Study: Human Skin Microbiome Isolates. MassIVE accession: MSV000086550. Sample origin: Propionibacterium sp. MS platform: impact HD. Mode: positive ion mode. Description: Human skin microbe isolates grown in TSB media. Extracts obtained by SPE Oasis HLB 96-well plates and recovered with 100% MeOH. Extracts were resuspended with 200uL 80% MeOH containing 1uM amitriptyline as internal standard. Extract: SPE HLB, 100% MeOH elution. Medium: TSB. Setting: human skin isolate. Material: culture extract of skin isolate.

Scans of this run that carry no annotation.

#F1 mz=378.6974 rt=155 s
mass/charge | 110.0437 | 263.1252 | 129.0771 | 166.0398 | 251.1359 | 84.0498 | 70.0321 | 234.1083 | 120.0546 | 223.1380
norm. int. | 100 | 99 | 90 | 45 | 43 | 39 | 33 | 28 | 23 | 22

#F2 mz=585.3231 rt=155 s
mass/charge | 226.1022 | 486.2513 | 585.3218 | 197.1098 | 339.1929 | 198.1063 | 325.1769 | 169.1120 | 171.0554 | 148.0368
norm. int. | 100 | 45 | 30 | 28 | 26 | 23 | 23 | 20 | 20 | 16

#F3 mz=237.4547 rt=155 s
mass/charge | 110.0435 | 120.0549 | 84.0497 | 129.0779 | 103.0261 | 176.0972 | 98.9466 | 95.0315 | 70.0311 | 234.1141
norm. int. | 100 | 87 | 48 | 32 | 32 | 18 | 16 | 12 | 11 | 10

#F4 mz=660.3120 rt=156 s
mass/charge | 183.1295 | 660.3103 | 657.3352 | 155.0588 | 658.3312 | 171.0555 | 189.0673 | 129.0769 | 127.0611 | 211.1259
norm. int. | 100 | 58 | 51 | 43 | 40 | 38 | 37 | 37 | 35 | 35

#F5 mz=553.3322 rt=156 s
mass/charge | 244.1139 | 211.1265 | 147.0531 | 183.1293 | 245.1167 | 553.3321 | 227.0863 | 70.0320 | 130.0248 | 169.1123
norm. int. | 100 | 25 | 23 | 17 | 15 | 9 | 7 | 6 | 5 | 4

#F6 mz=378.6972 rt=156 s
mass/charge | 263.1250 | 129.0768 | 110.0438 | 251.1355 | 166.0393 | 84.0498 | 234.1074 | 70.0321 | 223.1382 | 120.0545
norm. int. | 100 | 85 | 81 | 44 | 44 | 30 | 27 | 23 | 19 | 18

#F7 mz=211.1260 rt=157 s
mass/charge | 154.0509 | 138.1034 | 211.1262 | 70.0319 | 183.1295 | 98.0307 | 86.0655 | 153.0432 | 155.1321 | 114.0640
norm. int. | 100 | 44 | 32 | 31 | 28 | 24 | 23 | 15 | 14 | 12

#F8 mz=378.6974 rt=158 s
mass/charge | 263.1245 | 110.0437 | 129.0768 | 166.0397 | 251.1352 | 84.0497 | 70.0321 | 234.1078 | 120.0545 | 223.1381
norm. int. | 100 | 92 | 84 | 42 | 41 | 37 | 25 | 22 | 20 | 20

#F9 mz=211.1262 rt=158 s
mass/charge | 154.0509 | 138.1033 | 70.0321 | 211.1260 | 183.1291 | 98.0308 | 86.0655 | 155.1312 | 153.0423 | 114.0641
norm. int. | 100 | 49 | 35 | 33 | 26 | 25 | 22 | 15 | 14 | 11

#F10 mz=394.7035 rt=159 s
mass/charge | 371.2321 | 286.1388 | 241.1141 | 132.0771 | 86.0657 | 102.0265 | 243.1186 | 269.1107 | 197.1098 | 84.0135
norm. int. | 100 | 97 | 95 | 68 | 59 | 52 | 51 | 51 | 48 | 38

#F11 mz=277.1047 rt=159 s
mass/charge | 120.0547 | 84.0134 | 70.0324 | 166.0644 | 183.1296 | 121.0577 | 103.0261 | 130.0237 | 169.1133 | 211.1256
norm. int. | 100 | 27 | 16 | 9 | 9 | 8 | 8 | 7 | 7 | 7

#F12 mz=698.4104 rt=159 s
mass/charge | 312.1809 | 217.1013 | 211.1267 | 183.1296 | 528.3000 | 318.1552 | 268.1520 | 294.1694 | 482.2931 | 313.1838
norm. int. | 100 | 72 | 60 | 51 | 45 | 44 | 24 | 23 | 23 | 20

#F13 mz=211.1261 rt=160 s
mass/charge | 154.0508 | 138.1034 | 70.0320 | 211.1258 | 114.0641 | 183.1294 | 98.0313 | 86.0659 | 155.1315 | 153.0430
norm. int. | 100 | 75 | 67 | 57 | 41 | 31 | 24 | 18 | 17 | 17

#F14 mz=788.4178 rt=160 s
mass/charge | 788.4174 | 785.3897 | 417.2099 | 786.3915 | 229.0845 | 710.3550 | 171.0555 | 155.0590 | 597.2684 | 201.0877
norm. int. | 100 | 56 | 31 | 31 | 23 | 21 | 15 | 14 | 13 | 12

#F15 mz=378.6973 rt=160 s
mass/charge | 129.0768 | 110.0439 | 263.1255 | 166.0399 | 84.0497 | 251.1349 | 120.0546 | 70.0324 | 234.1081 | 136.0514
norm. int. | 100 | 85 | 69 | 42 | 35 | 34 | 29 | 25 | 21 | 20

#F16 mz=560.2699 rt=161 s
mass/charge | 245.0983 | 169.0759 | 141.0784 | 120.0546 | 246.1015 | 70.0320 | 217.1162 | 392.1733 | 316.1541 | 560.2684
norm. int. | 100 | 42 | 30 | 16 | 14 | 11 | 8 | 8 | 8 | 7

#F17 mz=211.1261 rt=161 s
mass/charge | 70.0320 | 211.1266 | 138.1037 | 154.0512 | 114.0643 | 183.1290 | 166.1010 | 72.0116 | 98.0314 | 155.1328
norm. int. | 100 | 78 | 76 | 76 | 68 | 28 | 21 | 19 | 18 | 14

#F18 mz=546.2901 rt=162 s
mass/charge | 233.1125 | 261.1090 | 279.1208 | 234.1156 | 136.0514 | 376.1787 | 70.0322 | 143.0942 | 116.0438 | 262.1121
norm. int. | 100 | 46 | 17 | 17 | 15 | 14 | 14 | 14 | 12 | 8

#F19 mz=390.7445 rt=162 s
mass/charge | 244.1139 | 147.0528 | 129.0771 | 84.0499 | 70.0321 | 227.0864 | 183.1294 | 130.0247 | 341.2445 | 181.1130
norm. int. | 100 | 66 | 37 | 33 | 33 | 31 | 30 | 30 | 27 | 25

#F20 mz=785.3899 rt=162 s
mass/charge | 785.3891 | 417.2094 | 229.0843 | 710.3560 | 201.0873 | 597.2706 | 369.1680 | 342.1753 | 521.2691 | 711.3571
norm. int. | 100 | 68 | 53 | 39 | 32 | 26 | 20 | 19 | 17 | 17

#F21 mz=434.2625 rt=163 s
mass/charge | 244.1139 | 147.0531 | 129.0771 | 216.1171 | 70.0318 | 130.0246 | 247.0964 | 302.1380 | 245.1166 | 315.1917
norm. int. | 100 | 44 | 42 | 17 | 16 | 16 | 16 | 15 | 15 | 14

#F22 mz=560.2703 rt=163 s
mass/charge | 245.0985 | 169.0759 | 141.0783 | 120.0544 | 70.0322 | 129.0770 | 171.0556 | 246.1022 | 217.1166 | 155.0590
norm. int. | 100 | 42 | 32 | 21 | 19 | 14 | 14 | 14 | 10 | 10

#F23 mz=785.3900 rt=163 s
mass/charge | 785.3917 | 417.2097 | 229.0848 | 155.0588 | 171.0554 | 129.0770 | 189.0673 | 710.3564 | 127.0612 | 226.1021
norm. int. | 100 | 83 | 72 | 59 | 57 | 46 | 41 | 39 | 39 | 38

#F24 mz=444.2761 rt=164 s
mass/charge | 200.0843 | 183.0563 | 129.0764 | 86.0661 | 155.0588 | 166.0283 | 89.0407 | 120.0545 | 136.0518 | 127.0619
norm. int. | 100 | 69 | 45 | 44 | 34 | 31 | 30 | 27 | 26 | 24

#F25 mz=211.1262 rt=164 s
mass/charge | 138.1036 | 211.1262 | 70.0321 | 154.0507 | 98.0310 | 114.0643 | 183.1290 | 72.0117 | 153.0429 | 194.0984
norm. int. | 100 | 95 | 87 | 71 | 63 | 52 | 35 | 17 | 13 | 12

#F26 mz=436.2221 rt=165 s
mass/charge | 129.0770 | 263.1251 | 302.1387 | 110.0438 | 244.1141 | 70.0321 | 84.0497 | 147.0526 | 311.1599 | 188.0511
norm. int. | 100 | 59 | 42 | 36 | 28 | 20 | 19 | 14 | 13 | 12

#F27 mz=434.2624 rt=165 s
mass/charge | 129.0769 | 263.1250 | 110.0436 | 302.1384 | 70.0320 | 244.1139 | 84.0498 | 264.1280 | 120.0544 | 176.0981
norm. int. | 100 | 99 | 46 | 31 | 27 | 24 | 21 | 18 | 18 | 15

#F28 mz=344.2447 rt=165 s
mass/charge | 86.0658 | 229.1382 | 187.1250 | 70.0326 | 199.1622 | 129.0784 | 120.0546 | 183.1285 | 87.0701 | 110.0443
norm. int. | 100 | 42 | 25 | 21 | 20 | 17 | 13 | 11 | 8 | 7

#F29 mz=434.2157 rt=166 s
mass/charge | 263.1248 | 129.0769 | 110.0436 | 70.0321 | 264.1284 | 84.0501 | 120.0546 | 176.0979 | 251.1351 | 166.0399
norm. int. | 100 | 75 | 61 | 28 | 19 | 17 | 17 | 16 | 14 | 13

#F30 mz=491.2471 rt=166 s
mass/charge | 263.1250 | 70.0321 | 183.1296 | 233.1122 | 136.0514 | 211.1261 | 201.1045 | 264.1279 | 279.1210 | 261.1089
norm. int. | 100 | 35 | 34 | 28 | 26 | 24 | 22 | 20 | 18 | 15

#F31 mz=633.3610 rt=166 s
mass/charge | 183.1295 | 357.2039 | 215.1218 | 243.1188 | 147.0530 | 211.1261 | 197.1101 | 260.1465 | 259.0783 | 225.1067
norm. int. | 100 | 83 | 79 | 68 | 60 | 54 | 54 | 30 | 27 | 26

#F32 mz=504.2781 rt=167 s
mass/charge | 120.0544 | 233.1486 | 226.1018 | 129.0773 | 227.0862 | 86.0656 | 101.0425 | 116.0439 | 70.0322 | 171.0555
norm. int. | 100 | 52 | 46 | 38 | 37 | 36 | 26 | 25 | 22 | 20

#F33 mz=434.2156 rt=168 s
mass/charge | 263.1248 | 129.0771 | 110.0438 | 70.0320 | 264.1283 | 120.0544 | 251.1355 | 84.0498 | 176.0974 | 355.1516
norm. int. | 100 | 65 | 59 | 27 | 19 | 18 | 18 | 16 | 15 | 15

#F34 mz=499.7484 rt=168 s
mass/charge | 133.0359 | 129.0770 | 229.0846 | 240.1195 | 201.0875 | 369.1689 | 86.0661 | 153.0799 | 351.1579 | 157.0752
norm. int. | 100 | 47 | 31 | 26 | 25 | 25 | 17 | 13 | 13 | 12

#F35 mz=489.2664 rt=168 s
mass/charge | 245.1134 | 229.1382 | 136.0511 | 233.1122 | 70.0320 | 183.1290 | 211.1265 | 120.0541 | 129.0771 | 116.0435
norm. int. | 100 | 96 | 84 | 75 | 56 | 51 | 49 | 35 | 33 | 33

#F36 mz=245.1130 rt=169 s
mass/charge | 154.0510 | 120.0545 | 172.0909 | 70.0319 | 153.0436 | 103.0259 | 245.1124 | 217.1160 | 98.0312 | 155.0545
norm. int. | 100 | 55 | 18 | 15 | 13 | 8 | 7 | 6 | 6 | 5

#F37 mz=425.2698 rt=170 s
mass/charge | 169.1122 | 183.1295 | 211.1264 | 197.1096 | 70.0321 | 155.0586 | 116.0437 | 217.1157 | 244.1510 | 120.0544
norm. int. | 100 | 97 | 93 | 47 | 40 | 39 | 25 | 23 | 19 | 19

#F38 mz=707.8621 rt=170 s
mass/charge | 233.1127 | 496.3094 | 622.8068 | 213.1059 | 397.2375 | 261.1089 | 279.1216 | 623.3084 | 143.0940 | 147.0532
norm. int. | 100 | 76 | 59 | 56 | 56 | 48 | 48 | 47 | 42 | 36

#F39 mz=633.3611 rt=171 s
mass/charge | 211.1267 | 183.1294 | 292.1173 | 293.1019 | 633.3604 | 339.1932 | 310.1284 | 520.2734 | 86.0659 | 242.1342
norm. int. | 100 | 97 | 75 | 65 | 58 | 54 | 52 | 43 | 23 | 22

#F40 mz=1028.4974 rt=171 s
mass/charge | 502.2475 | 713.3474 | 1028.4957 | 212.0863 | 714.3505 | 737.3859 | 503.2508 | 422.2350 | 414.1930 | 309.1450
norm. int. | 100 | 85 | 72 | 34 | 31 | 25 | 24 | 23 | 11 | 10

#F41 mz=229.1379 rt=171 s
mass/charge | 70.0324 | 136.9928 | 134.9978 | 124.9963 | 104.9845 | 161.0166 | 116.9889 | 71.0351 | 68.0151 | 173.0219
norm. int. | 100 | 16 | 14 | 11 | 8 | 7 | 7 | 6 | 6 | 6

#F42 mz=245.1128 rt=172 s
mass/charge | 154.0507 | 120.0546 | 172.0924 | 70.0308 | 98.0298 | 103.0248 | 217.1151 | 146.0356 | 121.0578 | 153.0420
norm. int. | 100 | 59 | 16 | 16 | 13 | 9 | 9 | 7 | 6 | 6

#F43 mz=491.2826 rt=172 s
mass/charge | 229.1383 | 136.0512 | 70.0320 | 230.1418 | 235.1284 | 137.0547 | 116.0440 | 129.0768 | 183.1293 | 244.1138
norm. int. | 100 | 57 | 21 | 17 | 15 | 6 | 6 | 5 | 5 | 5

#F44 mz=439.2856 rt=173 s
mass/charge | 229.1383 | 326.1970 | 183.1292 | 70.0320 | 230.1412 | 327.2003 | 211.1261 | 126.0291 | 86.0659 | 98.0309
norm. int. | 100 | 68 | 23 | 17 | 15 | 15 | 12 | 10 | 9 | 7

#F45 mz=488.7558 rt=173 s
mass/charge | 229.1383 | 245.1131 | 136.0510 | 235.1283 | 70.0322 | 230.1416 | 244.1140 | 120.0545 | 116.0438 | 227.0865
norm. int. | 100 | 31 | 23 | 14 | 10 | 9 | 8 | 7 | 6 | 5

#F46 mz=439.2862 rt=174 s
mass/charge | 229.1384 | 326.1969 | 70.0321 | 183.1290 | 230.1417 | 327.1999 | 211.1262 | 86.0658 | 126.0293 | 98.0309
norm. int. | 100 | 59 | 22 | 19 | 15 | 12 | 12 | 10 | 9 | 9

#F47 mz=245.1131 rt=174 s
mass/charge | 154.0510 | 120.0545 | 98.0310 | 172.0910 | 70.0321 | 153.0430 | 103.0259 | 245.1129 | 217.1163 | 121.0577
norm. int. | 100 | 84 | 21 | 18 | 14 | 14 | 10 | 8 | 6 | 5

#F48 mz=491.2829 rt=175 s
mass/charge | 245.1133 | 120.0546 | 229.1383 | 136.0511 | 246.1172 | 70.0319 | 129.0774 | 217.1162 | 116.0436 | 169.1119
norm. int. | 100 | 26 | 25 | 18 | 14 | 13 | 9 | 9 | 7 | 7

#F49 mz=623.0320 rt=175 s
mass/charge | 540.0037 | 623.0314 | 477.9853 | 558.0150 | 393.9631 | 475.9899 | 455.9832 | 413.9704 | 415.9660 | 331.9439
norm. int. | 100 | 83 | 37 | 33 | 23 | 22 | 18 | 14 | 14 | 11

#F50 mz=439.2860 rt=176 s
mass/charge | 229.1385 | 326.1967 | 70.0320 | 183.1292 | 230.1420 | 211.1262 | 86.0657 | 327.2002 | 98.0310 | 169.1126
norm. int. | 100 | 54 | 28 | 23 | 15 | 12 | 11 | 11 | 10 | 9

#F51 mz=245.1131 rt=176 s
mass/charge | 154.0512 | 120.0544 | 98.0310 | 70.0318 | 172.0912 | 153.0429 | 103.0260 | 245.1133 | 121.0574 | 217.1160
norm. int. | 100 | 90 | 23 | 18 | 16 | 14 | 13 | 7 | 6 | 6

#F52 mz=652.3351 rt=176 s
mass/charge | 279.1208 | 211.1266 | 183.1291 | 136.0512 | 280.1242 | 652.3340 | 233.1125 | 374.1990 | 442.1909 | 261.1089
norm. int. | 100 | 36 | 24 | 21 | 18 | 15 | 15 | 11 | 11 | 9

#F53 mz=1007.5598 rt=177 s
mass/charge | 1007.5579 | 568.3077 | 511.2837 | 821.4542 | 722.3848 | 286.1631 | 665.3601 | 569.3093 | 479.2564 | 932.5236
norm. int. | 100 | 45 | 38 | 19 | 14 | 11 | 11 | 11 | 10 | 9

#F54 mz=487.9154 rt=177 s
mass/charge | 116.0438 | 129.0770 | 226.1382 | 227.0865 | 169.1123 | 70.0320 | 84.0498 | 136.0511 | 120.0546 | 217.1162
norm. int. | 100 | 55 | 48 | 44 | 41 | 34 | 31 | 29 | 21 | 21

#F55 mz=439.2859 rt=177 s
mass/charge | 229.1385 | 183.1293 | 326.1969 | 211.1266 | 70.0321 | 86.0660 | 230.1415 | 327.1998 | 129.0770 | 126.0294
norm. int. | 100 | 82 | 58 | 32 | 31 | 18 | 15 | 14 | 10 | 9

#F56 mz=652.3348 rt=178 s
mass/charge | 279.1211 | 211.1265 | 183.1291 | 136.0510 | 280.1241 | 652.3335 | 233.1128 | 70.0320 | 374.1999 | 442.1917
norm. int. | 100 | 37 | 28 | 24 | 19 | 15 | 14 | 12 | 12 | 11

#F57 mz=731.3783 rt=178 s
mass/charge | 731.3743 | 244.1502 | 227.0858 | 129.0772 | 226.1383 | 389.1781 | 116.0434 | 344.1723 | 171.0555 | 673.8463
norm. int. | 100 | 66 | 65 | 36 | 34 | 30 | 26 | 20 | 20 | 20

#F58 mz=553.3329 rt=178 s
mass/charge | 326.1968 | 229.1385 | 200.1210 | 327.2002 | 230.1413 | 228.1178 | 70.0318 | 86.0661 | 195.0935 | 155.0951
norm. int. | 100 | 95 | 30 | 23 | 15 | 8 | 7 | 6 | 6 | 5

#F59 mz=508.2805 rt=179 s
mass/charge | 244.1505 | 136.0512 | 337.2139 | 217.1164 | 365.2096 | 155.0591 | 183.1293 | 233.1123 | 261.1091 | 252.1198
norm. int. | 100 | 86 | 84 | 75 | 52 | 45 | 41 | 36 | 33 | 30

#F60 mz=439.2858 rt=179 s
mass/charge | 229.1383 | 183.1293 | 211.1265 | 70.0320 | 230.1413 | 326.1970 | 184.1325 | 116.0438 | 86.0658 | 212.1298
norm. int. | 100 | 98 | 62 | 26 | 15 | 15 | 15 | 11 | 10 | 9

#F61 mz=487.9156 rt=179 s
mass/charge | 116.0438 | 129.0771 | 227.0866 | 226.1385 | 169.1127 | 84.0499 | 136.0510 | 70.0317 | 120.0546 | 217.1165
norm. int. | 100 | 51 | 48 | 45 | 37 | 33 | 31 | 30 | 22 | 21

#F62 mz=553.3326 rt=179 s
mass/charge | 229.1384 | 326.1968 | 200.1207 | 327.1999 | 230.1420 | 70.0317 | 228.1178 | 86.0660 | 247.0967 | 183.1283
norm. int. | 100 | 98 | 27 | 22 | 15 | 12 | 8 | 7 | 7 | 7

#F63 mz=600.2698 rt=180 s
mass/charge | 338.1239 | 197.1097 | 209.0737 | 171.0558 | 129.0770 | 102.0261 | 181.0772 | 86.0658 | 155.0589 | 70.0324
norm. int. | 100 | 98 | 83 | 82 | 75 | 72 | 66 | 61 | 58 | 52

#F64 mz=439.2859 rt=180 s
mass/charge | 183.1293 | 229.1382 | 211.1264 | 70.0321 | 116.0438 | 184.1325 | 86.0658 | 230.1413 | 212.1294 | 326.1965
norm. int. | 100 | 78 | 63 | 32 | 16 | 14 | 13 | 11 | 9 | 9

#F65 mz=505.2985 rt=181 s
mass/charge | 136.0513 | 229.1385 | 244.1505 | 155.0590 | 337.2138 | 217.1164 | 183.1295 | 70.0321 | 365.2099 | 252.1199
norm. int. | 100 | 73 | 67 | 62 | 61 | 52 | 51 | 35 | 29 | 27

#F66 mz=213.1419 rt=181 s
mass/charge | 140.1191 | 72.0474 | 86.0651 | 154.0501 | 70.0321 | 114.0638 | 138.1042 | 113.0072 | 168.1173 | 84.0502
norm. int. | 100 | 33 | 25 | 24 | 18 | 18 | 17 | 15 | 15 | 15

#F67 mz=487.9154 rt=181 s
mass/charge | 116.0437 | 129.0768 | 227.0862 | 226.1379 | 120.0543 | 70.0321 | 169.1131 | 217.1170 | 136.0512 | 84.0500
norm. int. | 100 | 56 | 40 | 39 | 36 | 35 | 34 | 30 | 29 | 26

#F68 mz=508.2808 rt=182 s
mass/charge | 136.0512 | 244.1507 | 229.1386 | 337.2143 | 217.1166 | 155.0590 | 183.1293 | 365.2101 | 70.0320 | 233.1125
norm. int. | 100 | 88 | 83 | 72 | 68 | 45 | 42 | 41 | 37 | 32

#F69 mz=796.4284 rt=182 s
mass/charge | 520.2736 | 339.1929 | 310.1286 | 183.1294 | 292.1171 | 293.1023 | 211.1265 | 521.2773 | 277.1418 | 249.1445
norm. int. | 100 | 66 | 54 | 50 | 45 | 45 | 34 | 34 | 18 | 18

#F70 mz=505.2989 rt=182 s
mass/charge | 136.0513 | 155.0589 | 244.1504 | 337.2134 | 217.1166 | 183.1293 | 229.1382 | 70.0321 | 120.0543 | 252.1195
norm. int. | 100 | 65 | 65 | 61 | 55 | 52 | 50 | 40 | 32 | 27

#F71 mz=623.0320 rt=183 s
mass/charge | 540.0040 | 623.0312 | 477.9847 | 558.0143 | 393.9633 | 475.9890 | 455.9818 | 413.9706 | 415.9669 | 331.9442
norm. int. | 100 | 85 | 36 | 32 | 22 | 22 | 21 | 15 | 14 | 13

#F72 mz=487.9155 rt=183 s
mass/charge | 229.1385 | 116.0440 | 129.0764 | 136.0513 | 70.0323 | 120.0546 | 169.1127 | 227.0869 | 84.0492 | 226.1387
norm. int. | 100 | 65 | 59 | 45 | 40 | 39 | 35 | 33 | 29 | 29

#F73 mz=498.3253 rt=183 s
mass/charge | 155.0591 | 127.0611 | 268.1515 | 240.1550 | 156.0615 | 70.0320 | 183.1285 | 339.2297 | 86.0657 | 136.0515
norm. int. | 100 | 54 | 25 | 17 | 9 | 9 | 9 | 7 | 7 | 5

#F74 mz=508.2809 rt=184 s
mass/charge | 136.0514 | 244.1507 | 337.2131 | 217.1162 | 155.0588 | 183.1296 | 120.0551 | 229.1382 | 365.2099 | 70.0320
norm. int. | 100 | 93 | 88 | 79 | 66 | 56 | 53 | 51 | 46 | 42

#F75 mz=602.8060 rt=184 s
mass/charge | 227.0862 | 116.0437 | 226.1380 | 217.1166 | 376.1611 | 120.0548 | 245.1129 | 104.0247 | 70.0319 | 229.0849
norm. int. | 100 | 89 | 53 | 52 | 42 | 31 | 30 | 30 | 29 | 25

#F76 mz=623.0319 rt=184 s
mass/charge | 540.0042 | 623.0312 | 477.9854 | 558.0148 | 475.9895 | 393.9636 | 455.9826 | 413.9706 | 415.9663 | 331.9434
norm. int. | 100 | 84 | 36 | 32 | 22 | 22 | 20 | 14 | 13 | 11

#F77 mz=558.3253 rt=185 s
mass/charge | 263.1250 | 360.1833 | 136.0514 | 183.1294 | 217.1155 | 155.0589 | 337.2135 | 70.0321 | 244.1498 | 361.1866
norm. int. | 100 | 87 | 55 | 38 | 33 | 31 | 28 | 23 | 23 | 20

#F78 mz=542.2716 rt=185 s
mass/charge | 263.1248 | 169.1125 | 70.0322 | 197.1099 | 136.0515 | 226.1385 | 264.1282 | 129.0772 | 120.0546 | 84.0498
norm. int. | 100 | 37 | 29 | 21 | 21 | 19 | 19 | 19 | 15 | 14

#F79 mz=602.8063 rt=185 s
mass/charge | 116.0437 | 227.0860 | 136.0511 | 217.1163 | 226.1384 | 183.1294 | 211.1269 | 263.1256 | 279.1205 | 120.0544
norm. int. | 100 | 99 | 76 | 66 | 65 | 61 | 57 | 51 | 46 | 44

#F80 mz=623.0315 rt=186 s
mass/charge | 540.0036 | 623.0314 | 477.9848 | 558.0153 | 393.9631 | 475.9899 | 455.9831 | 413.9704 | 415.9653 | 331.9439
norm. int. | 100 | 91 | 39 | 34 | 24 | 24 | 21 | 16 | 15 | 13

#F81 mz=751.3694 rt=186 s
mass/charge | 489.2304 | 263.1249 | 751.3668 | 326.1608 | 261.1088 | 197.1103 | 169.1120 | 233.1130 | 166.0652 | 490.2333
norm. int. | 100 | 95 | 73 | 73 | 70 | 48 | 43 | 39 | 36 | 34

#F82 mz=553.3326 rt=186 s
mass/charge | 229.1384 | 326.1967 | 200.1210 | 136.0513 | 263.1248 | 327.1993 | 183.1291 | 70.0322 | 230.1419 | 86.0661
norm. int. | 100 | 91 | 26 | 24 | 22 | 22 | 21 | 17 | 13 | 12

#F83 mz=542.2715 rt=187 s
mass/charge | 263.1252 | 169.1123 | 70.0319 | 129.0771 | 226.1388 | 136.0512 | 120.0542 | 264.1277 | 197.1099 | 84.0501
norm. int. | 100 | 38 | 30 | 25 | 21 | 21 | 20 | 20 | 19 | 17

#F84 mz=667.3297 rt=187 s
mass/charge | 227.0862 | 217.1163 | 116.0438 | 233.0795 | 226.1384 | 245.1115 | 185.0722 | 261.0768 | 537.2828 | 167.0605
norm. int. | 100 | 86 | 84 | 68 | 56 | 49 | 47 | 31 | 30 | 27

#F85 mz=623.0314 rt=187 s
mass/charge | 540.0032 | 623.0313 | 477.9850 | 558.0146 | 393.9634 | 475.9897 | 455.9827 | 415.9664 | 413.9701 | 331.9433
norm. int. | 100 | 89 | 40 | 34 | 24 | 23 | 20 | 16 | 15 | 14

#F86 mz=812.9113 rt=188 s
mass/charge | 263.1245 | 812.9107 | 641.3881 | 330.1923 | 312.1807 | 482.2943 | 244.1128 | 211.1263 | 189.0668 | 199.0893
norm. int. | 100 | 80 | 68 | 56 | 47 | 41 | 29 | 29 | 24 | 23

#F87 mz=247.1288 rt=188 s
mass/charge | 120.0543 | 174.1069 | 113.0072 | 103.0255 | 105.0420 | 72.0473 | 91.0249 | 117.0431 | 121.0576 | 156.0669
norm. int. | 100 | 58 | 20 | 14 | 9 | 8 | 8 | 7 | 7 | 6

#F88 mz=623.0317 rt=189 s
mass/charge | 540.0042 | 623.0311 | 477.9850 | 558.0141 | 393.9630 | 475.9887 | 455.9823 | 415.9665 | 413.9702 | 331.9439
norm. int. | 100 | 88 | 38 | 33 | 22 | 21 | 18 | 13 | 13 | 12

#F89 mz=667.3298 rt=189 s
mass/charge | 357.2038 | 227.0866 | 217.1161 | 233.0795 | 116.0438 | 226.1389 | 326.1964 | 245.1123 | 185.0722 | 70.0323
norm. int. | 100 | 86 | 65 | 60 | 59 | 51 | 51 | 44 | 42 | 37

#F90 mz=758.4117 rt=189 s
mass/charge | 344.1721 | 227.0857 | 588.3013 | 217.1164 | 345.1754 | 245.1129 | 199.0886 | 302.1586 | 268.1519 | 70.0321
norm. int. | 100 | 35 | 31 | 25 | 19 | 18 | 14 | 13 | 12 | 11

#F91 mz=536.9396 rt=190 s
mass/charge | 263.1252 | 129.0770 | 169.1125 | 226.1385 | 70.0321 | 264.1282 | 389.1783 | 84.0499 | 136.0512 | 217.1162
norm. int. | 100 | 27 | 27 | 23 | 23 | 18 | 16 | 16 | 14 | 14

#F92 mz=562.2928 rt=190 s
mass/charge | 263.1252 | 120.0545 | 264.1282 | 536.2844 | 226.1385 | 70.0321 | 166.0650 | 326.1606 | 217.1165 | 373.2147
norm. int. | 100 | 23 | 20 | 19 | 17 | 13 | 12 | 11 | 10 | 10

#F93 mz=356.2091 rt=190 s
mass/charge | 86.0656 | 197.1099 | 84.0135 | 132.0767 | 129.0406 | 141.0419 | 110.0437 | 70.0314 | 120.0549 | 198.1101
norm. int. | 100 | 63 | 24 | 22 | 8 | 8 | 7 | 6 | 6 | 6

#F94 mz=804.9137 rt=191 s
mass/charge | 263.1251 | 804.9128 | 389.1778 | 264.1283 | 166.0648 | 129.0772 | 633.3117 | 240.1188 | 226.1388 | 326.1606
norm. int. | 100 | 63 | 18 | 17 | 13 | 10 | 9 | 9 | 8 | 8

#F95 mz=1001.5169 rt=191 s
mass/charge | 1001.5154 | 594.3241 | 365.2101 | 337.2138 | 772.4063 | 595.3263 | 230.0974 | 741.3938 | 773.4090 | 744.4083
norm. int. | 100 | 40 | 22 | 17 | 16 | 15 | 14 | 8 | 8 | 6

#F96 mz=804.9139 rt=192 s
mass/charge | 263.1252 | 804.9133 | 389.1776 | 264.1281 | 166.0648 | 129.0769 | 226.1399 | 240.1190 | 326.1618 | 633.3151
norm. int. | 100 | 58 | 18 | 18 | 13 | 10 | 10 | 9 | 8 | 8

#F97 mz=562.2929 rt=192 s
mass/charge | 263.1252 | 120.0547 | 536.2845 | 264.1284 | 226.1391 | 70.0321 | 217.1167 | 166.0648 | 326.1609 | 373.2148
norm. int. | 100 | 21 | 19 | 18 | 17 | 13 | 12 | 11 | 11 | 10

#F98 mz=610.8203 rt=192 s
mass/charge | 263.1250 | 217.1161 | 226.1391 | 245.1132 | 70.0321 | 264.1276 | 120.0543 | 326.1609 | 166.0651 | 129.0766
norm. int. | 100 | 62 | 32 | 26 | 19 | 17 | 15 | 13 | 13 | 13

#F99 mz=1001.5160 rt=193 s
mass/charge | 1001.5154 | 594.3237 | 365.2098 | 772.4033 | 337.2132 | 595.3245 | 263.1247 | 230.0983 | 244.1147 | 155.0587
norm. int. | 100 | 51 | 30 | 22 | 20 | 15 | 14 | 13 | 13 | 12

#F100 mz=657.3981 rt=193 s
mass/charge | 360.1828 | 263.1252 | 361.1859 | 199.1258 | 264.1285 | 171.1281 | 197.1096 | 459.2545 | 169.1126 | 195.0939
norm. int. | 100 | 54 | 27 | 16 | 10 | 9 | 6 | 4 | 3 | 3
